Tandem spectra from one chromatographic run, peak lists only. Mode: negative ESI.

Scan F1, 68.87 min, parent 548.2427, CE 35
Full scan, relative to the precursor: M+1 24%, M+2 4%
308.2006 100
307.1716 45
306.1429 28
254.1483 6
272.2130 5
290.1093 4
178.9876 4
274.1892 3
289.1674 3

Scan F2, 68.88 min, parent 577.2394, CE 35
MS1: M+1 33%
518.3810 100
302.2042 65
303.3612 51
472.2468 50
561.2833 46
534.2861 43
407.4400 39
474.4153 34
406.4635 33
516.4875 32
482.0547 29
316.3293 28
490.4439 27
460.4347 27
377.4049 25
388.3442 20
391.4116 19
390.3697 19

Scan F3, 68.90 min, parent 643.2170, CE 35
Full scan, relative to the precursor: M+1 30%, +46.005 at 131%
523.0266 100
341.0985 78
461.2330 78
491.2440 72
327.1990 49
233.1361 30
281.9315 27
371.0274 17
479.1331 17
551.6011 12
257.1926 10
325.2382 10
445.1302 10
218.1992 10
597.1749 9
624.6821 7
604.1888 7
299.9600 7

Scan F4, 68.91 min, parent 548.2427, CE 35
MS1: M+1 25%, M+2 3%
308.0939 100
307.1348 52
306.1592 31
254.1183 7
272.1713 7
290.1728 5
454.3300 4
179.0589 4
273.1337 3
514.2527 3
219.8460 3
210.1470 3
274.3040 3
255.1696 2

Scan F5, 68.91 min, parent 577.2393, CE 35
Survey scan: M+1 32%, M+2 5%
518.3692 100
534.2795 70
303.3398 64
302.2706 53
533.1458 46
516.2809 33
316.1383 32
561.1766 30
386.3663 29
388.3549 28
406.2381 27
407.0967 26
377.4370 24
471.4268 24
317.3124 23
517.2783 22
460.2396 21
474.5389 21

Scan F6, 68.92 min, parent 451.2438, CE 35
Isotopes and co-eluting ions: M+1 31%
405.2594 100
345.2584 20
373.3956 16
407.3311 10
433.2520 3
372.7731 2

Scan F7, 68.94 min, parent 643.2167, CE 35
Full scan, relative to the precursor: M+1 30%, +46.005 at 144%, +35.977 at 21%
523.1663 100
461.2659 57
491.2434 49
327.1719 46
233.1475 27
341.0858 25
625.2098 24
371.4012 13
297.0527 12
256.8513 11
370.7467 11
527.7914 11
611.2333 10
479.1821 7
597.3608 7
624.1784 7
282.1450 7
281.3359 6

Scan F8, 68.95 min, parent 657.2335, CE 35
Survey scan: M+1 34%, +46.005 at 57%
491.1310 100
371.0569 25
233.0712 15
505.0222 10
461.3130 8
625.1691 6
251.0025 6
611.0727 6
327.1548 3
353.2483 3
218.0938 3
639.0889 3
340.8181 3
537.1713 2
634.3008 2
519.2872 2
623.0005 2

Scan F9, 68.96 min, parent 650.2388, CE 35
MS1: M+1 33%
348.1378 100
606.1922 58
296.1788 8
632.3812 6
604.5074 5
329.9495 4
554.7532 4
593.8015 3
314.1575 3
614.1766 3
572.2856 3
613.2810 2
342.2841 2
397.1033 2
392.0334 2

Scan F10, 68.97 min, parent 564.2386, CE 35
270.1497 100
269.1708 78
306.2474 70
432.3352 19
528.2949 13
546.2886 9
254.1996 9
443.9887 9
288.0997 8
272.1837 8
304.1295 7
311.1960 7
435.3602 6
520.0424 6
527.2042 5
391.3171 5
468.2505 4
325.2645 4

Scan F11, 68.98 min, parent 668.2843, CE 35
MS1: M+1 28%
636.3497 100
254.0392 70
650.4420 38
618.2751 35
272.1553 31
649.8274 27
608.2628 23
624.3581 14
622.2098 12
490.3301 12
288.3080 11
507.3246 10
306.1780 10
552.6811 9
596.5089 9
268.2582 7
560.3815 6
600.0919 6

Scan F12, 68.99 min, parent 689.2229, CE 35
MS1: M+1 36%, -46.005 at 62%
658.2939 100
647.9017 67
591.3804 52
646.2127 50
593.7120 44
490.5909 39
626.7818 35
359.2947 35
304.1528 34
331.3308 32
628.4575 32
306.1315 30
341.0758 28
437.1539 28
357.0968 22
279.8017 21
645.3991 21
671.4496 21

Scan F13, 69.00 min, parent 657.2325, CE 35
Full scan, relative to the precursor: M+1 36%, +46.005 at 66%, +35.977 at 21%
491.1396 100
371.1718 17
233.1634 12
461.2784 10
505.2703 8
625.4666 8
519.1589 7
639.5511 2
599.0712 2

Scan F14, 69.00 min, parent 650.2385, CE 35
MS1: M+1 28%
348.2312 100
606.2036 52
605.3343 15
604.0476 10
296.1483 9
632.0814 8
330.0959 7
314.1650 4
272.1401 3
372.0747 2

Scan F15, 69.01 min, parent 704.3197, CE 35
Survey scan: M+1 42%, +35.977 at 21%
344.2053 100
575.3450 16
326.2307 14
359.1703 9
215.0784 8
378.2029 7
686.3056 5
616.4780 5
360.1522 3
660.3111 3
357.8170 3
661.1099 2
644.3821 2

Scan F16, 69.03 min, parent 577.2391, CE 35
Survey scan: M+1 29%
302.3176 100
517.1520 76
533.2762 55
388.1969 33
385.2657 32
560.3590 31
316.3337 30
459.1932 26
376.2693 24
471.3713 22
515.3685 21
417.3339 20
441.2908 18
489.4688 17
406.2570 16
334.1271 16
370.1904 14
320.1946 14

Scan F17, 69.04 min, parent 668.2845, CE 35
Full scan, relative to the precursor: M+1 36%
636.3643 100
650.2779 67
254.1379 48
272.1605 42
608.3698 18
306.1216 16
618.3333 15
538.7988 12
490.3365 9
605.7109 8
507.2554 6
268.1371 6
505.2294 6
209.9810 5
590.0548 5
564.4570 4
653.5269 4
546.9366 4

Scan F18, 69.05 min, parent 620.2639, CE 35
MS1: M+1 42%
378.2579 100
576.3777 27
230.8959 15
542.6085 13
293.2982 12
602.2462 10
499.3743 10
575.7484 9
574.2838 8
360.2188 7
238.0627 7
386.3357 7
584.6806 7
326.2593 7
577.0950 6
601.6269 6
535.9810 5
516.3010 4

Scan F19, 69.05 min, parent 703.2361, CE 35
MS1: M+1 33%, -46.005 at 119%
357.1478 100
615.4301 71
339.2303 65
685.3658 62
444.2418 61
686.9589 41
658.9509 34
599.1828 31
629.7777 31
657.2328 29
417.1471 27
344.3649 22
667.0724 18
415.4063 16
445.3427 16
696.8126 15
587.5942 14
548.8380 13

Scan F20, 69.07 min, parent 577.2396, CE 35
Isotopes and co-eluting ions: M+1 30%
302.2020 100
517.2772 94
533.2626 68
316.2457 43
515.2080 40
376.2512 31
358.2175 31
388.3463 26
441.4068 25
373.2610 25
459.3610 22
320.2605 22
361.3198 21
385.2339 20
406.3477 19
489.3044 19
471.3080 19
403.2241 18

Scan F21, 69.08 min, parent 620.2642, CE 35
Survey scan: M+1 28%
378.2530 100
576.4779 41
326.1669 18
293.2496 17
360.1569 14
231.1661 12
602.1740 9
574.3393 9
447.1926 8
454.5052 7
491.2318 7
197.1804 6
178.9034 6
469.3646 5
490.3994 4
584.1038 4
344.2293 4
404.3083 4

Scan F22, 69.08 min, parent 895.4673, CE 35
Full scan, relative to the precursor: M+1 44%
701.5656 100
595.3321 21
523.4328 19
745.4487 7

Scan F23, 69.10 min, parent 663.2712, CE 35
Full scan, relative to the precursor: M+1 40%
403.1321 100
645.2977 60
625.2933 19
385.0706 19
616.9578 17
421.2947 16
627.5054 14
618.9893 13
334.1508 8
288.0647 7
351.1146 7
567.2134 6
386.4025 6
600.9213 4
419.3314 4
629.6160 3
303.1385 3
455.1111 3

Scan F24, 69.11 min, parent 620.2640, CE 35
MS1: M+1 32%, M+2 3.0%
378.2248 100
379.1276 55
577.4251 34
360.0928 25
576.3491 21
575.2369 18
587.1509 14
326.1719 13
603.4140 12
491.2937 12
344.1697 11
435.1500 10
293.1783 9
294.1833 9
485.1348 8
231.1924 8
327.3757 7
492.3021 7

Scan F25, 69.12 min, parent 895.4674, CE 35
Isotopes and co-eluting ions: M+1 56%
701.4930 100
595.3908 23
523.4012 22
745.3830 6

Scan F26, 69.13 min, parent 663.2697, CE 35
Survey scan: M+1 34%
403.1988 100
645.4799 43
421.1210 25
644.6600 18
625.2950 11
627.3627 10
619.3199 8
288.1737 7
385.1167 7
601.3815 6
254.1292 5
524.7744 5
401.2510 5
306.2495 5
351.0529 4
368.8204 4
585.4039 3
554.4536 3

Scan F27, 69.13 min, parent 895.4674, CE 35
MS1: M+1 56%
702.6287 100
701.5870 75
595.3239 21
596.4873 20
523.4628 19
524.5295 13
746.3714 8
745.2868 4

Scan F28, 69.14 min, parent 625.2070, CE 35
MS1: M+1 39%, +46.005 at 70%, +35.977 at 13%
461.2604 100
341.2382 90
367.2148 82
505.2000 61
459.2521 34
339.1431 20
384.9771 6
607.0668 4
579.4828 3
309.1782 3
610.2723 2
382.2810 2
446.1465 2
281.9995 2
581.3362 2
228.8651 2
529.8206 2

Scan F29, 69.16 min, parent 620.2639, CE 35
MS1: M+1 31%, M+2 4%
378.1636 100
379.2333 41
576.5812 24
360.2515 23
577.4599 20
491.0843 15
586.3543 12
326.1770 11
603.2597 10
231.0938 9
492.1670 9
344.2095 6
179.0887 5
197.0807 5
602.1332 5
294.3269 5
524.4517 5
292.9819 4

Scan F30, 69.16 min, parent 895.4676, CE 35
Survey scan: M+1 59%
702.6082 100
701.4949 81
595.3351 21
596.4146 20
524.4589 17
523.4509 13
745.3684 10
746.4841 4
852.5910 3

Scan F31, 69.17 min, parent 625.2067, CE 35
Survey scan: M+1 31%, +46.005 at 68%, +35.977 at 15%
461.2610 100
341.2375 95
367.1971 77
505.2375 62
459.3111 52
339.1526 26
353.0146 5
326.1880 4
579.6944 3
446.4516 3
581.2017 3
384.4097 3
385.1197 3
429.3664 3
282.2063 3
337.1824 2
488.4165 2
473.9778 2

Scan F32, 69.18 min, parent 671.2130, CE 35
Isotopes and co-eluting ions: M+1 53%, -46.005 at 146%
638.1644 100
653.2750 87
639.4753 69
652.3960 63
610.5186 51
253.9474 36
611.2805 33
620.4350 32
649.4938 30
509.2798 26
577.3997 25
272.1102 23
255.0347 23
633.0818 23
567.3987 22
594.5557 20
627.2095 18
290.0827 17

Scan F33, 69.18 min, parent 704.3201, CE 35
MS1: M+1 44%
344.1931 100
345.1913 20
575.5010 14
625.2387 14
687.3846 10
215.1645 9
359.4210 9
686.3826 7
392.1865 6
378.1748 5
623.2078 4
326.2596 4
576.4343 4
662.1801 3
621.0790 3
238.0055 3
669.1428 3
541.0969 3

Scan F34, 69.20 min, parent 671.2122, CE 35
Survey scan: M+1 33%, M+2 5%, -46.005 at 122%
638.2410 100
653.0829 58
610.7001 43
255.0556 42
639.3653 41
627.2721 31
652.0038 29
318.1247 29
272.1711 27
307.2551 27
587.4086 25
591.2592 21
414.0181 20
599.7825 19
643.7229 16
619.8801 14
306.2824 12
594.4732 12

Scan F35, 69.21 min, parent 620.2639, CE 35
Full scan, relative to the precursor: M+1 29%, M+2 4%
379.1621 100
378.2336 85
380.1703 57
577.4913 51
578.4078 30
326.2099 25
492.0083 22
576.3766 22
362.1502 22
231.1334 20
197.0380 19
361.2484 17
294.1984 10
305.9651 9
525.1789 9
543.5269 9
575.4633 8
360.2550 8

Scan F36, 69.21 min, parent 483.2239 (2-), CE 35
439.3482 100
246.2325 25
180.1208 8
275.0996 6
395.4292 5
327.2171 4
465.1451 4
283.2682 3
378.3187 3
302.1904 3
353.3259 2
394.2447 2

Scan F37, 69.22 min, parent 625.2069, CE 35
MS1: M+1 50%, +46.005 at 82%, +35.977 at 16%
461.2515 100
367.1828 91
341.1577 82
505.1784 72
459.1869 56
462.2551 39
339.0737 25
460.3885 25
342.2490 24
368.1954 23
506.1674 23
563.3718 6
340.1439 5
446.3434 5
353.2383 4
447.4554 4
562.7535 4
580.1951 3

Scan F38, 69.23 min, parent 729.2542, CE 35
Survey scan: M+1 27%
711.2925 100
503.2994 61
517.3215 48
553.3060 38
357.0883 29
505.3003 25
309.1426 25
535.3756 24
470.0968 22
305.9049 21
353.1820 15
710.2251 13
354.7742 12
699.4272 11
705.4903 11
697.4219 10
411.1406 9
706.4681 8

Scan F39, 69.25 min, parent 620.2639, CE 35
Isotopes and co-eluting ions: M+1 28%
379.2750 100
378.2684 72
578.5135 64
380.2631 39
577.2641 39
326.1204 26
360.2894 19
587.2456 15
361.3226 15
362.1265 15
576.0284 11
293.2083 10
197.1212 9
604.1047 9
560.2930 8
219.8273 8
294.0862 7
231.0821 7

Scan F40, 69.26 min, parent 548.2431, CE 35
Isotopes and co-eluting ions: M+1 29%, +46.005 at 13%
306.1084 100
254.1470 25
288.1432 20
272.1854 14
454.3218 8
532.4191 5
179.1033 4
514.1391 4
219.8229 4
308.2214 4
177.0313 4
516.3251 3
506.6796 3
307.0157 3
171.0613 3
488.4091 2

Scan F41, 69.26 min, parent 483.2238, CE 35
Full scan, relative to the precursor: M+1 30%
439.3047 100
246.2266 33
180.1254 11
275.1691 5
421.3347 5
465.2716 4
395.4881 3
378.3659 3
283.0946 3
290.3069 3
327.2957 3
302.2870 3
151.1148 2

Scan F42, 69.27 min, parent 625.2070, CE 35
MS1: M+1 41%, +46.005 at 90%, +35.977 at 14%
461.2423 100
341.1549 77
505.1962 72
367.1274 66
459.2362 55
462.2418 31
342.2194 23
506.2277 22
339.2628 19
368.1046 16
460.3502 12
340.2341 5
446.3898 5
563.1167 5
326.2527 4
327.1478 3
385.1346 3
352.2744 3

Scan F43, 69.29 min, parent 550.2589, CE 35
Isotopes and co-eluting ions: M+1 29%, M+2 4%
306.1526 100
254.0096 21
288.1515 19
272.1681 18
532.2938 6
179.0479 5
210.1509 4
506.1935 2

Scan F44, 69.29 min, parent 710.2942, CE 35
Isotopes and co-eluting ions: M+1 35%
468.2590 100
306.1013 53
450.1874 32
360.1989 25
378.1218 16
548.2188 14
254.0713 14
620.2298 13
288.0699 11
326.1366 10
354.0848 8
272.0865 7
664.2495 7
376.0305 6
358.0836 6
282.1378 6
432.2247 5
388.0101 5

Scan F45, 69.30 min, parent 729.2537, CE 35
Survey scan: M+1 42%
711.3694 100
503.2554 84
517.2188 83
357.1844 52
343.3565 42
309.2488 36
710.5655 32
553.1487 30
353.2277 25
470.2026 20
505.4206 20
535.1097 20
371.2986 18
306.1231 17
279.2360 15
543.3751 10
674.1118 10
521.5248 9

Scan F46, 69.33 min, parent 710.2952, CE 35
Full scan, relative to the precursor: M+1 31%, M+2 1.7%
468.1656 100
306.0595 86
450.2803 37
360.1376 24
288.1344 18
372.2792 15
378.1634 15
620.2580 14
272.1206 10
254.0956 10
692.3266 8
548.3870 8
326.2117 8
406.2655 7
302.1010 7
376.3306 6
316.3117 6
388.1781 5

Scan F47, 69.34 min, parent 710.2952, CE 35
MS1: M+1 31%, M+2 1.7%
468.1469 100
306.1796 88
517.2452 62
469.0381 43
450.1874 33
451.0637 31
360.1173 24
307.1389 20
378.1703 19
548.3989 16
254.1113 16
621.1763 16
692.4094 15
693.3486 13
406.3028 12
288.1540 12
361.2907 12
289.1156 11

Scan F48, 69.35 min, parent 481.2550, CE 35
445.3806 100
249.1584 97
463.0398 87
280.7188 78
446.5015 53
409.2417 51
435.8854 44
422.8686 42
464.0706 41
434.9735 39
437.2597 38
358.6779 33
250.9351 33
361.3503 30
332.0449 25
443.6988 24
311.1315 23
188.2343 23

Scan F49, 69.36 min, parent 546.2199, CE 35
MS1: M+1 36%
483.3377 100

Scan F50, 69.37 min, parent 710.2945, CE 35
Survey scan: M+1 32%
468.1729 100
306.1074 100
469.1385 50
517.2952 40
450.1547 36
548.1869 28
620.3637 26
360.3156 24
307.1299 23
378.1642 20
406.2352 18
549.2087 14
254.1750 14
361.1951 13
358.2731 12
288.1719 11
451.2094 11
388.0629 10

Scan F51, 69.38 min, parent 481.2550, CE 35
437.2038 100
434.8631 82
463.2072 77
249.0831 66
281.1864 48
402.8870 24
409.3152 20
423.9714 20
466.4297 18
435.9460 17
452.3426 16
398.0521 16
403.7123 15
457.7491 15
331.0641 14
393.2424 13
375.6988 12
447.1824 11

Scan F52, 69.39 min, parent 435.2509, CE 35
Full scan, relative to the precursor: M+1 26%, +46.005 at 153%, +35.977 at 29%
403.3572 100
417.2077 71
389.2886 47
391.2172 40
357.3630 34
355.1669 28
267.2553 26
249.2156 25
406.0926 21
280.9980 21
399.1924 20
388.6560 19
400.2157 16
335.2887 16
367.2762 14
209.1893 13
353.1864 12
182.8808 11

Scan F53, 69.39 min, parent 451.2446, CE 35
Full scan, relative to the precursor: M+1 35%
419.3417 100
265.1337 79
404.9583 61
433.3894 34
373.1915 32
297.1404 31
222.0931 28
207.1316 20
239.1137 19
407.3136 19
405.6721 16
246.9882 16
349.3201 13
221.0051 11
391.2578 11
279.1409 11
435.3693 10
413.9558 10

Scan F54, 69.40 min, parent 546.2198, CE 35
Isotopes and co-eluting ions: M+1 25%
483.3668 100
500.1823 17
503.1010 11
528.6394 8
460.4474 7
502.1600 5
467.1146 4
472.6989 4
512.2283 2
509.1804 2
510.2054 2

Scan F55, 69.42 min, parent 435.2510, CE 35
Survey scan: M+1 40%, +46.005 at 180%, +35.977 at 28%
357.2424 100
399.2986 80
417.0989 80
281.3215 57
249.2697 56
353.1443 44
329.0095 32
400.1555 31
389.1049 30
388.1828 28
207.2299 23
418.0720 21
213.1342 20
350.0009 19
403.4745 19
263.2559 17
420.1030 16
335.3920 15

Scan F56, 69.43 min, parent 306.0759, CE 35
272.0783 100
254.1002 96
288.2025 58
160.0089 14
177.0059 13
142.9623 11
210.1025 7
127.9416 7
179.0443 6
212.9944 3

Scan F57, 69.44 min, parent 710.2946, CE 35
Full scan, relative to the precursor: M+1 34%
306.1947 100
469.2602 85
518.2249 81
470.3650 76
468.3030 72
308.1973 58
360.1996 53
307.1948 47
550.1337 39
621.2822 38
451.9275 34
272.2364 32
354.2618 27
549.2936 26
254.1956 26
451.1849 25
288.1686 22
517.1736 20

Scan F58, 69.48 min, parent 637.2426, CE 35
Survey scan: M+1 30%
379.1982 100
365.2053 16
345.2120 10
361.1588 9
250.1112 4
618.7888 3
215.1283 3
327.1099 3

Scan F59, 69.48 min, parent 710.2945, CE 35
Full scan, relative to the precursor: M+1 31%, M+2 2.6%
470.0760 100
468.3037 87
469.2756 75
306.1967 69
518.3790 61
450.2679 48
360.0966 45
308.1683 43
307.1907 35
287.9623 33
452.1501 29
378.2633 28
362.2606 27
451.2411 27
361.3115 21
694.3879 19
379.2860 18
388.1528 17

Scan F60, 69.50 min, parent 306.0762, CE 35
272.1105 100
254.1443 81
288.2024 73
179.0157 10
177.0276 9
128.0227 8
160.0092 8
143.0252 7
210.0980 4
213.0456 2

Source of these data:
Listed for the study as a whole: Petroselinum crispum, blank sample
Acquired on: LTQ-FT (Thermo Fisher Scientific)
Sample: tissue: root; organism: Petroselinum crispum; treatment: cultivation shelf grown
Dataset: LC-MS analysis of parsley
Repository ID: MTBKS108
